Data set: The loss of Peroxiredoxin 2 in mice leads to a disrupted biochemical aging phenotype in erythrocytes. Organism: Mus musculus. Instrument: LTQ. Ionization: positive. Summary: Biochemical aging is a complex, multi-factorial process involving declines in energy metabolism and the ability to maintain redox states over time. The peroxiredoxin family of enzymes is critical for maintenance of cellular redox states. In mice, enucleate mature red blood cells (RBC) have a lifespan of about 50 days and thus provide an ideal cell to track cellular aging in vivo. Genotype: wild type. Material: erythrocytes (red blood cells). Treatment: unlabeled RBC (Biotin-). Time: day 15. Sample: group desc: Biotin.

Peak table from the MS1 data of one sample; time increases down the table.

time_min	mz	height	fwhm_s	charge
5.77	337.3	1.9e4	4	-
5.77	264.2	1.1e4	3	-
5.77	344.1	5.1e4	6	-
5.77	445.3	3.0e4	4	1
5.77	164.2	2.3e4	8	-
5.77	320.2	2.3e4	2	-
5.77	825.4	2.2e4	4	-
5.77	127.2	1.3e4	6	-
5.77	608.4	1.3e4	7	-
5.77	163.2	1.2e4	17	-
5.77	882.8	1.1e4	2	-
5.77	769.0	1.1e4	3	-
5.77	291.3	1.0e4	3	-
5.77	492.1	8.7e3	3	-
5.78	482.0	6.0e4	2	-
5.78	824.7	3.9e4	3	-
5.78	423.3	3.0e4	4	-
5.78	273.2	2.2e4	9	-
5.78	312.6	1.7e4	2	-
5.78	561.3	1.5e4	8	-
5.78	296.2	1.1e4	9	-
5.78	193.2	1.0e4	6	-
5.78	192.2	1.0e4	3	-
5.78	146.2	7.7e3	6	-
5.78	909.7	6.9e3	2	-
5.79	762.5	5.3e4	4	-
5.79	763.5	4.3e4	2	-
5.79	678.4	2.8e4	2	-
5.79	227.1	2.0e4	2	-
5.79	827.6	1.5e4	2	-
5.79	294.2	1.5e4	5	-
5.79	842.9	1.2e4	3	-
5.79	747.6	1.1e4	3	-
5.79	795.0	9.6e3	3	-
5.79	818.7	8.2e3	3	-
5.79	891.5	8.2e3	2	-
5.79	467.2	5.1e4	2	-
5.79	349.3	2.1e4	6	-
5.79	480.2	9.9e3	5	-
5.79	700.4	9.3e3	7	-
5.79	162.1	8.3e3	9	-
5.80	871.0	3.3e4	2	-
5.80	468.2	2.7e4	3	-
5.80	585.1	1.8e4	2	-
5.80	336.4	1.6e4	12	-
5.80	437.2	1.5e4	6	-
5.80	292.2	1.4e4	9	-
5.80	532.3	1.3e4	5	-
5.80	902.9	1.3e4	4	-
5.80	448.6	1.1e4	3	-
5.80	954.0	9.9e3	9	-
5.80	134.2	8.8e3	9	-
5.80	668.2	8.5e3	6	-
5.80	494.4	7.3e3	3	-
5.80	144.2	6.4e3	4	-
5.81	412.0	4.3e4	7	-
5.81	538.2	3.5e4	3	-
5.81	835.4	3.0e4	6	-
5.81	434.2	2.9e4	4	-
5.81	853.5	2.6e4	4	-
5.81	314.5	1.8e4	3	-
5.81	680.5	1.7e4	9	-
5.81	159.1	1.5e4	7	-
5.81	846.9	1.4e4	3	-
5.81	837.4	1.4e4	4	-
5.81	520.4	1.2e4	3	-
5.81	252.2	1.2e4	4	-
5.81	665.2	1.2e4	10	-
5.81	509.4	1.1e4	5	-
5.81	918.4	8.6e3	4	-
5.81	880.6	7.9e3	6	-
5.81	881.4	7.5e3	5	-
5.81	868.5	6.5e4	3	1
5.81	212.2	2.9e4	5	-
5.81	502.0	2.5e4	6	-
5.81	531.9	1.6e4	3	-
5.81	912.4	1.5e4	3	-
5.81	826.8	1.4e4	2	-
5.81	215.2	1.4e4	5	-
5.81	403.3	1.4e4	2	-
5.81	481.1	1.4e4	3	-
5.81	179.2	1.3e4	9	-
5.81	348.2	1.3e4	6	-
5.81	525.2	1.3e4	4	-
5.81	312.2	1.3e4	4	-
5.81	883.3	1.2e4	3	-
5.81	153.2	1.2e4	13	-
5.81	462.5	1.1e4	4	-
5.81	506.3	9.9e3	6	-
5.81	265.3	9.5e3	6	-
5.81	221.1	6.6e3	4	-
5.82	663.2	4.7e4	10	-
5.82	202.1	3.9e4	21	-
5.82	854.4	3.3e4	4	1
5.82	129.1	2.9e4	10	-
5.82	672.4	2.5e4	3	-
5.82	822.0	2.4e4	4	-
5.82	501.5	2.1e4	4	-
5.82	157.2	2.1e4	4	-
5.82	466.2	1.6e4	7	-
5.82	131.2	1.6e4	8	-
5.82	287.4	1.5e4	4	-
5.82	900.8	1.4e4	2	-
5.82	477.3	1.4e4	3	-
5.82	176.2	1.4e4	7	-
5.82	613.3	1.3e4	4	-
5.82	254.1	1.3e4	5	-
5.82	507.5	1.2e4	3	-
5.82	243.2	1.1e4	12	-
5.82	582.3	9.8e3	4	-
5.82	116.2	7.7e3	14	-
5.82	555.4	7.0e3	6	-
5.83	390.5	3.2e4	5	-
5.83	672.0	2.3e4	3	1
5.83	297.3	1.9e4	7	-
5.83	427.7	1.8e4	4	-
5.83	230.2	1.7e4	4	-
5.83	479.1	1.6e4	6	-
5.83	177.0	1.6e4	11	-
5.83	335.3	1.6e4	1	-
5.83	774.5	1.6e4	3	-
5.83	679.3	1.5e4	5	-
5.83	178.2	1.5e4	6	-
5.83	260.1	1.4e4	6	-
5.83	236.1	1.3e4	10	-
5.83	464.3	1.3e4	7	-
5.83	600.4	1.2e4	7	-
5.83	685.5	1.1e4	5	-
5.83	756.6	1.1e4	6	-
5.83	143.2	1.1e4	5	-
5.83	874.7	1.1e4	4	-
5.83	219.1	1.0e4	13	-
5.83	612.2	1.0e4	5	-
5.83	611.1	9.7e3	4	-
5.83	616.2	9.6e3	3	-
5.83	586.4	9.5e3	4	-
5.83	152.2	4.0e4	11	-
5.83	829.8	3.6e4	2	-
5.83	720.4	2.2e4	4	-
5.83	642.3	2.2e4	3	-
5.83	148.4	2.1e4	3	-
5.83	389.4	2.0e4	6	-
5.83	689.7	2.0e4	4	-
5.83	124.1	1.8e4	8	-
5.83	425.4	1.7e4	8	-
5.83	718.1	1.7e4	3	-
5.83	722.6	1.3e4	4	-
5.83	253.2	1.2e4	8	-
5.83	155.1	1.1e4	11	-
5.83	730.3	9.1e3	4	-
5.83	591.4	8.2e3	4	-
5.83	625.2	7.4e3	3	-
5.84	375.3	5.9e4	3	-
5.84	662.8	3.6e4	5	-
5.84	374.2	2.2e4	4	-
5.84	328.3	1.8e4	5	-
5.84	674.5	1.5e4	5	-
5.84	318.2	1.4e4	3	-
5.84	828.4	1.4e4	8	-
5.84	871.7	1.3e4	2	-
5.84	262.1	1.3e4	4	-
5.84	314.3	1.3e4	4	-
5.84	222.1	1.2e4	6	-
5.84	191.3	1.2e4	4	-
5.84	194.2	1.2e4	7	-
5.84	241.2	1.1e4	12	-
5.84	681.3	1.1e4	4	-
5.84	723.7	1.0e4	2	-
5.84	248.2	9.8e3	6	-
5.84	638.3	9.1e3	4	-
5.85	844.5	3.2e4	2	-
5.85	357.2	2.7e4	2	-
5.85	376.2	2.6e4	4	-
5.85	667.5	2.6e4	2	-
5.85	343.1	2.2e4	2	-
5.85	379.3	2.1e4	4	-
5.85	434.5	2.0e4	3	-
5.85	773.5	1.9e4	6	-
5.85	604.5	1.8e4	3	-
5.85	820.5	1.7e4	4	-
5.85	170.2	1.5e4	3	-
5.85	289.2	1.2e4	9	-
5.85	465.1	1.1e4	3	-
5.85	267.2	1.1e4	15	-
5.85	879.5	9.9e3	3	-
5.85	705.4	8.9e3	6	-
5.85	238.3	8.1e3	3	-
5.85	454.1	6.3e4	7	-
5.85	284.4	6.1e4	2	-
5.85	897.7	5.3e4	3	1
5.85	373.5	5.0e4	3	-
5.85	205.1	4.7e4	13	-
5.85	882.6	3.4e4	3	-
5.85	160.4	3.1e4	6	-
5.85	623.6	3.1e4	2	1
5.85	436.1	2.6e4	7	-
5.85	114.2	2.5e4	7	-
5.85	898.4	2.3e4	4	-
5.85	848.1	2.2e4	2	-
5.85	646.4	2.1e4	3	-
